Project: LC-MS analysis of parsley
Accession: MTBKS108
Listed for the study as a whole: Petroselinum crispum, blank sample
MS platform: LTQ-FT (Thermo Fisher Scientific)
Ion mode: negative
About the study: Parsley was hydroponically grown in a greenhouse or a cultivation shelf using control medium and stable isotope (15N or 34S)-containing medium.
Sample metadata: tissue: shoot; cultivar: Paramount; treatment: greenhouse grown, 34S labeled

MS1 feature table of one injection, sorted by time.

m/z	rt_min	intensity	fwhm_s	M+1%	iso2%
304.9144	10.05	1.0e5	34	-	-
678.8109	10.05	6.4e4	25	20	15
564.8307	10.05	3.7e4	25	-	-
808.7692	10.05	2.4e4	23	-	-
410.8632	10.62	1.7e4	14	-	-
700.7154	10.79	6.9e4	17	14	47
784.6768	10.79	6.7e4	17	19	59
616.7543	10.79	6.4e4	17	-	-
532.7931	10.79	6.2e4	17	-	-
448.8317	10.79	4.1e4	17	-	-
972.5704	10.79	3.7e4	15	-	-
793.6636	10.79	3.4e4	15	55	23
877.6244	10.79	3.0e4	15	78	-
636.7245	10.79	2.7e4	15	-	-
792.6640	10.79	2.3e4	12	-	-
1120.5232	10.79	2.2e4	15	41	88
534.7912	10.79	1.9e4	17	-	-
1052.5358	10.83	1.0e5	12	32	105
868.6384	10.83	6.4e4	17	-	-
1138.4965	10.83	6.2e4	12	28	44
759.6694	10.83	6.0e4	15	67	25
927.5925	10.83	5.6e4	10	61	36
674.7088	10.83	5.1e4	12	-	-
952.5998	10.83	4.9e4	15	33	80
675.7081	10.83	4.8e4	15	46	24
1136.4976	10.83	4.7e4	15	60	-
843.6307	10.83	4.6e4	12	63	33
888.6085	10.83	4.5e4	15	11	15
1222.4573	10.83	4.3e4	12	26	37
870.6362	10.83	4.2e4	15	16	-
804.6467	10.83	4.0e4	15	15	-
842.6319	10.83	3.8e4	12	-	-
1036.5615	10.83	3.3e4	15	38	101
720.6849	10.83	3.3e4	15	-	-
751.6820	10.83	3.3e4	10	38	-
1306.4193	10.83	3.2e4	10	47	47
1012.5531	10.83	3.1e4	12	47	-
1096.5154	10.83	3.0e4	10	46	-
1011.5531	10.83	3.0e4	10	-	-
364.8701	10.83	2.9e4	20	-	-
1056.5325	10.83	2.9e4	15	-	-
919.6056	10.83	2.9e4	10	59	-
961.5855	10.83	2.9e4	10	60	32
750.6828	10.83	2.7e4	15	-	-
971.5729	10.83	2.7e4	12	-	-
618.7523	10.83	2.7e4	17	-	-
1220.4589	10.83	2.7e4	12	52	-
708.7023	10.83	2.6e4	15	-	-
212.9210	10.83	2.6e4	22	-	-
1055.5360	10.83	2.5e4	10	-	-
1095.5154	10.83	2.5e4	10	-	-
1087.5288	10.83	2.3e4	10	68	36
1010.5548	10.83	2.2e4	10	-	-
1003.5673	10.83	2.1e4	12	91	52
552.7634	10.83	2.1e4	15	-	-
667.7205	10.83	1.7e4	15	45	-
892.5642	10.91	6.5e4	7	-	-
976.5252	10.91	5.3e4	7	-	-
554.7232	10.91	5.1e4	21	-	-
894.5619	10.91	4.2e4	7	-	-
974.5306	10.91	1.8e4	9	-	-
816.5550	10.95	5.4e4	16	-	-
646.6366	10.95	5.1e4	14	-	-
814.5590	10.95	4.3e4	14	31	-
730.5970	10.95	4.2e4	16	25	-
581.5918	10.95	2.4e4	34	-	-
526.2022	10.95	2.3e4	24	-	-
650.0121	10.95	2.2e4	30	-	-
986.4770	10.95	2.1e4	14	-	-
302.8390	10.95	2.0e4	21	-	-
613.9012	10.95	1.9e4	32	-	-
480.4471	10.95	1.9e4	35	-	-
1076.3936	10.95	1.7e4	12	-	-
824.5080	10.99	3.7e4	12	-	-
580.6731	10.99	3.2e4	9	-	-
494.7155	10.99	3.1e4	12	-	-
740.5462	10.99	3.0e4	12	-	-
440.7580	10.99	3.0e4	12	-	-
442.7536	10.99	2.8e4	12	-	-
992.4313	10.99	2.7e4	12	-	-
650.6306	10.99	2.5e4	14	-	-
480.7094	10.99	2.3e4	12	-	-
990.4351	10.99	2.1e4	12	-	-
618.6288	10.99	2.0e4	12	-	-
478.7139	10.99	1.9e4	12	-	-
564.6712	11.03	6.0e4	14	-	-
562.6753	11.03	4.8e4	14	-	-
738.5495	11.03	4.0e4	12	-	-
266.8790	11.03	3.9e4	16	-	-
700.5937	11.03	3.8e4	12	-	-
578.6772	11.03	3.7e4	12	-	-
822.5110	11.03	3.5e4	12	-	-
526.7153	11.03	3.3e4	12	-	-
908.4700	11.03	3.2e4	12	-	-
404.7978	11.03	3.2e4	9	-	-
702.5899	11.03	3.2e4	12	-	-
906.4729	11.03	3.0e4	12	-	-
524.7197	11.03	2.9e4	12	-	-
616.6328	11.03	2.7e4	12	-	-
318.8407	11.03	2.6e4	12	-	-
320.8366	11.03	2.6e4	9	-	-
496.7112	11.03	2.4e4	9	-	-
402.8021	11.03	2.4e4	12	-	-
826.5052	11.03	2.2e4	12	-	-
358.7923	11.03	2.0e4	12	-	-
264.8832	11.03	1.8e4	14	-	-
732.5934	11.07	7.0e4	14	16	37
472.7573	11.07	6.8e4	19	-	-
648.6328	11.07	6.7e4	14	-	-
304.8347	11.07	4.8e4	19	-	-
818.5525	11.07	2.7e4	14	-	-
902.5146	11.07	2.6e4	16	-	-
350.8403	11.07	2.5e4	19	-	-
1160.3542	11.07	2.0e4	12	-	-
1074.3949	11.07	1.8e4	14	-	-
808.6031	11.10	1.1e5	11	15	56
892.5637	11.10	7.7e4	13	-	-
388.7960	11.10	6.2e4	19	-	-
642.6781	11.10	5.9e4	9	-	-
638.6845	11.10	5.2e4	11	-	-
558.7172	11.10	4.5e4	19	-	-
722.6448	11.10	3.8e4	13	31	-
386.8003	11.10	3.5e4	19	-	-
1068.4409	11.10	3.4e4	7	-	-
470.7617	11.10	3.2e4	21	-	-
682.6612	11.10	3.0e4	9	-	-
898.5207	11.10	2.7e4	16	31	-
474.7556	11.10	2.7e4	21	-	-
766.6222	11.10	2.7e4	19	56	-
982.4826	11.10	2.6e4	7	21	-
876.5903	11.10	2.4e4	21	-	-
683.6603	11.10	2.2e4	7	-	-
1152.4021	11.10	2.0e4	9	-	-
390.7943	11.10	2.0e4	19	-	-
935.5447	11.10	1.9e4	12	-	-
1070.4400	11.10	1.9e4	9	-	-
708.6677	11.10	1.8e4	11	-	-
540.7450	11.10	1.8e4	9	-	-
792.6286	11.10	1.7e4	17	-	-
382.8420	11.14	6.1e4	9	-	-
976.5256	11.14	5.7e4	13	25	68
1060.4877	11.14	5.2e4	11	-	-
894.5614	11.14	4.7e4	13	-	-
1062.4862	11.14	3.6e4	16	-	-
1144.4498	11.14	3.1e4	18	-	-
1146.4474	11.14	3.0e4	11	-	-
806.6073	11.14	2.9e4	11	31	-
1228.4103	11.14	2.8e4	11	-	-
1230.4095	11.14	2.3e4	13	-	-
1016.5303	11.14	1.9e4	15	-	-
1314.3699	11.14	1.8e4	7	-	-
333.0595	11.18	4.9e4	10	-	-
702.7130	11.18	2.6e4	24	-	-
868.6377	11.22	5.1e4	22	17	63
888.6071	11.22	4.0e4	29	-	-
594.8682	11.22	3.9e4	13	-	-
1038.5584	11.22	2.4e4	15	-	-
259.0229	11.22	2.4e4	13	-	-
668.9043	11.22	2.3e4	8	-	-
584.9437	11.22	2.3e4	8	-	-
752.8648	11.22	2.1e4	8	-	-
1136.5916	11.22	2.1e4	8	-	-
1052.6304	11.22	2.0e4	13	-	-
836.8278	11.22	1.9e4	8	-	-
716.7851	11.22	1.9e4	10	-	-
770.9253	11.22	1.8e4	8	-	-
801.6979	11.22	1.7e4	8	-	-
700.7152	11.25	5.1e4	24	-	-
603.0039	11.25	4.9e4	10	-	-
298.8808	11.25	4.5e4	31	-	-
686.9651	11.25	3.8e4	10	-	-
884.7071	11.25	3.5e4	13	-	-
800.7466	11.25	3.5e4	13	-	-
510.9070	11.25	3.2e4	13	-	-
786.6735	11.25	3.1e4	22	-	-
448.8315	11.25	3.0e4	24	-	-
968.6691	11.25	2.8e4	13	-	-
426.9456	11.25	2.4e4	13	-	-
632.8241	11.25	2.4e4	13	-	-
364.8700	11.25	2.3e4	29	-	-
877.6237	11.25	2.2e4	20	75	-
762.7907	11.25	2.1e4	13	-	-
678.8300	11.25	2.1e4	13	-	-
793.6627	11.25	2.0e4	17	72	-
750.6818	11.25	1.9e4	13	-	-
709.7012	11.25	1.9e4	20	44	-
667.7206	11.25	1.8e4	15	-	-
970.6669	11.25	1.8e4	10	-	-
280.9087	11.25	1.8e4	24	-	-
792.6637	11.25	1.7e4	15	-	-
1095.5148	11.25	1.7e4	13	-	-
1052.5348	11.28	1.0e5	24	37	92
675.7075	11.28	6.6e4	13	36	-
759.6683	11.28	6.2e4	15	56	20
1138.4941	11.28	6.1e4	24	27	47
616.7540	11.28	5.6e4	24	-	-
804.6458	11.28	5.4e4	27	-	-
1136.4962	11.28	5.4e4	24	53	-
784.6759	11.28	5.3e4	22	-	-
532.7927	11.28	5.0e4	27	-	-
972.5696	11.28	4.8e4	27	-	-
758.6694	11.28	4.6e4	24	-	-
674.7084	11.28	4.5e4	22	-	-
952.5991	11.28	4.3e4	17	30	59
720.6846	11.28	4.2e4	29	-	-
843.6301	11.28	4.0e4	22	82	40
927.5914	11.28	4.0e4	20	75	30
1222.4568	11.28	3.6e4	24	42	38
1306.4171	11.28	3.5e4	11	-	-
1011.5532	11.28	3.2e4	10	69	56
842.6308	11.28	3.1e4	22	51	-
1056.5327	11.28	3.0e4	27	-	-
971.5732	11.28	3.0e4	24	-	-
1220.4574	11.28	2.9e4	13	60	-
1036.5600	11.28	2.7e4	22	-	-
803.6502	11.28	2.6e4	22	-	-
751.6806	11.28	2.3e4	20	-	-
926.5925	11.28	2.2e4	15	-	-
618.7520	11.28	2.1e4	27	-	-
1096.5134	11.28	2.1e4	20	52	-
708.7020	11.28	2.1e4	13	-	-
760.1699	11.28	2.0e4	15	-	-
1304.4204	11.28	2.0e4	17	-	-
1010.5547	11.28	1.8e4	15	-	-
834.6436	11.28	1.7e4	17	-	-
759.1709	11.28	1.7e4	15	-	-
526.2225	11.31	3.9e4	20	-	-
442.0291	11.31	1.8e4	13	-	-
581.6149	11.35	4.2e4	11	-	-
650.0328	11.35	3.8e4	20	-	-
690.6592	11.35	3.7e4	20	-	-
613.9263	11.35	3.0e4	11	-	-
761.6530	11.35	2.8e4	9	-	-
736.7000	11.35	2.8e4	24	-	-
480.4663	11.35	2.7e4	13	-	-
552.5346	11.35	2.5e4	11	-	-
552.7632	11.35	2.2e4	29	-	-
606.0752	11.35	2.0e4	9	-	-
850.0337	11.35	1.8e4	20	-	-
684.6990	11.39	1.1e5	14	-	-
890.5768	11.39	9.2e4	9	-	-
974.5380	11.39	8.0e4	9	-	-
432.8152	11.39	7.8e4	9	-	-
976.5370	11.39	7.7e4	9	-	-
724.6523	11.39	7.5e4	9	-	-
892.5755	11.39	6.4e4	9	-	-
1058.5005	11.39	6.3e4	9	-	-
1060.4993	11.39	6.1e4	12	-	-
638.6939	11.39	5.4e4	9	-	-
602.7361	11.39	5.3e4	9	-	-
686.6967	11.39	5.3e4	12	-	-
348.8540	11.39	5.1e4	12	-	-
212.9206	11.39	4.9e4	26	-	-
1144.4607	11.39	3.9e4	12	-	-
652.7093	11.39	3.9e4	9	-	-
1142.4602	11.39	3.8e4	15	-	-
518.7748	11.39	3.7e4	9	-	-
736.6701	11.39	3.6e4	14	-	-
554.7326	11.39	3.6e4	9	-	-
1180.4165	11.39	3.2e4	9	-	-
846.6135	11.39	3.0e4	12	-	-
942.5492	11.39	3.0e4	9	-	-
470.7714	11.39	2.8e4	9	-	-
930.5731	11.39	2.8e4	12	76	-
762.6510	11.39	2.7e4	12	-	-
1182.4155	11.39	2.7e4	14	-	-
978.5373	11.39	2.7e4	9	-	-
640.6921	11.39	2.6e4	9	-	-
386.8098	11.39	2.6e4	9	-	-
973.5513	11.39	2.5e4	20	-	-
434.8135	11.39	2.5e4	9	-	-
810.6124	11.39	2.3e4	9	-	-
874.6035	11.39	2.2e4	9	-	-
790.6408	11.39	2.1e4	9	-	-
929.5726	11.39	2.0e4	9	-	-
1062.5000	11.39	1.9e4	9	-	-
889.5903	11.39	1.9e4	22	-	-
690.6485	11.43	3.0e4	14	-	-
845.6132	11.43	2.5e4	9	-	-
1105.0173	11.43	2.5e4	18	-	-
894.5748	11.43	2.3e4	12	-	-
1015.5337	11.43	2.2e4	13	-	-
763.6469	11.43	2.1e4	22	-	-
466.8036	11.47	1.1e5	29	-	-
212.9213	11.47	6.5e4	29	-	-
581.5949	11.47	4.8e4	14	-	-
526.2063	11.47	4.7e4	19	-	-
636.7239	11.47	3.8e4	29	-	-
480.4532	11.47	3.0e4	36	-	-
1381.2567	11.47	2.7e4	12	-	-
633.7317	11.47	2.5e4	27	-	-
442.0199	11.47	1.9e4	19	-	-
409.2765	11.47	1.8e4	38	-	-
722.7579	11.47	1.8e4	14	-	-
874.5828	11.51	9.6e4	12	24	109
960.5411	11.51	7.9e4	9	-	-
581.5852	11.51	4.4e4	12	-	-
794.6164	11.51	4.4e4	9	-	-
878.5780	11.51	4.2e4	9	-	-
710.6556	11.51	4.0e4	9	-	-
650.0094	11.51	3.5e4	14	-	-
480.4438	11.51	2.9e4	18	-	-
613.8935	11.51	2.9e4	29	-	-
754.6560	11.51	2.4e4	12	-	-
797.6342	11.51	2.3e4	7	-	-
712.6740	11.51	2.1e4	9	-	-
723.7574	11.51	2.0e4	9	-	-
750.6382	11.51	1.8e4	12	-	-
442.0091	11.51	1.7e4	18	-	-
454.7765	11.55	1.0e5	9	-	-
370.8152	11.55	8.5e4	9	-	-
866.5518	11.55	5.9e4	9	-	-
614.6675	11.55	5.7e4	9	-	-
782.5899	11.55	5.3e4	9	-	-
456.7741	11.55	5.0e4	9	-	-
286.8538	11.55	5.0e4	12	-	-
780.5927	11.55	4.8e4	9	-	-
698.6287	11.55	4.6e4	9	-	-
950.5127	11.55	4.1e4	9	-	-
650.0224	11.55	4.0e4	21	-	-
626.6942	11.55	3.8e4	9	-	-
612.6705	11.55	3.6e4	9	-	-
784.5877	11.55	3.5e4	9	-	-
372.8124	11.55	3.4e4	9	-	-
868.5493	11.55	3.0e4	9	-	-
528.7090	11.55	2.7e4	9	-	-
644.8682	11.55	2.6e4	9	-	-
560.9073	11.55	2.5e4	9	-	-
444.7477	11.55	2.2e4	9	-	-
1032.4771	11.55	2.0e4	14	-	-
409.2815	11.55	1.7e4	43	-	-
749.6375	11.55	1.7e4	14	-	-
581.6039	11.59	4.3e4	38	-	-
526.2125	11.59	4.0e4	14	-	-
392.9846	11.59	3.7e4	11	-	-
613.9108	11.59	3.4e4	21	-	-
552.5210	11.59	3.0e4	28	-	-
480.4591	11.59	2.9e4	45	-	-
309.0234	11.59	2.8e4	11	-	-
476.9459	11.59	2.3e4	9	-	-
552.5113	11.59	2.0e4	20	-	-
225.0620	11.63	3.9e4	16	-	-
225.0612	11.63	3.9e4	16	-	-
613.9006	11.63	2.7e4	13	-	-
284.0988	11.66	5.4e4	9	-	-
311.1100	11.66	3.8e4	9	-	-
581.5730	11.66	3.0e4	20	-	-
649.9923	11.66	2.8e4	15	-	-
613.8815	11.66	2.2e4	13	-	-
480.4322	11.66	1.8e4	22	-	-
581.5636	11.70	2.8e4	11	-	-
215.0332	11.70	2.6e4	11	-	-
649.9812	11.70	2.6e4	13	-	-
312.0936	11.70	2.4e4	7	-	-
613.8711	11.70	2.0e4	9	-	-
690.5995	11.70	1.8e4	18	-	-
552.4984	11.70	1.8e4	27	-	-
215.0325	11.74	2.1e4	15	-	-
650.0064	11.77	2.3e4	15	-	-
145.0616	11.81	4.5e4	8	-	-
474.1466	11.81	2.1e4	22	-	-
364.1046	11.81	1.8e4	15	-	-
329.0870	11.84	4.3e4	17	8	-
145.0617	11.88	6.5e4	13	-	-
328.1280	11.88	3.5e4	13	-	-
284.1385	11.88	3.4e4	13	-	-
533.3074	11.88	3.1e4	11	-	-
474.1971	11.88	2.9e4	13	-	-
577.2968	11.88	2.5e4	11	-	-
650.0181	11.88	2.4e4	17	-	-
670.2438	11.88	2.3e4	15	21	-
516.1620	11.88	2.2e4	15	-	-
526.2102	11.88	2.0e4	15	-	-
578.2558	11.88	2.0e4	11	-	-
1381.2427	11.88	1.8e4	15	-	-
626.2541	11.91	5.6e4	13	22	29
736.3463	11.91	4.1e4	11	41	-
341.1091	11.91	3.5e4	13	19	-
526.2041	11.91	2.9e4	25	-	-
387.1145	11.91	2.8e4	21	-	-
636.2833	11.91	2.4e4	9	-	-
381.1993	11.91	2.3e4	11	-	-
145.0623	11.91	2.2e4	13	-	-
480.4477	11.91	2.0e4	17	-	-
875.4223	11.91	2.0e4	11	-	-
690.6426	11.91	1.9e4	13	-	-
377.0858	11.95	1.0e5	20	13	28
415.1570	11.95	5.5e4	11	11	-
581.5919	11.95	2.7e4	18	-	-
581.5997	11.95	2.4e4	15	-	-
613.9080	11.95	1.9e4	15	-	-
736.6838	11.95	1.8e4	15	-	-
385.1466	12.03	2.0e4	10	-	-
579.1782	12.03	1.9e4	13	-	-
146.0456	12.03	1.8e4	6	-	-
613.8826	12.03	1.8e4	17	-	-
325.1255	12.06	9.0e4	10	12	-
195.0507	12.06	5.5e4	12	8	-
416.1410	12.06	3.5e4	10	17	-
439.0860	12.06	3.3e4	12	-	-
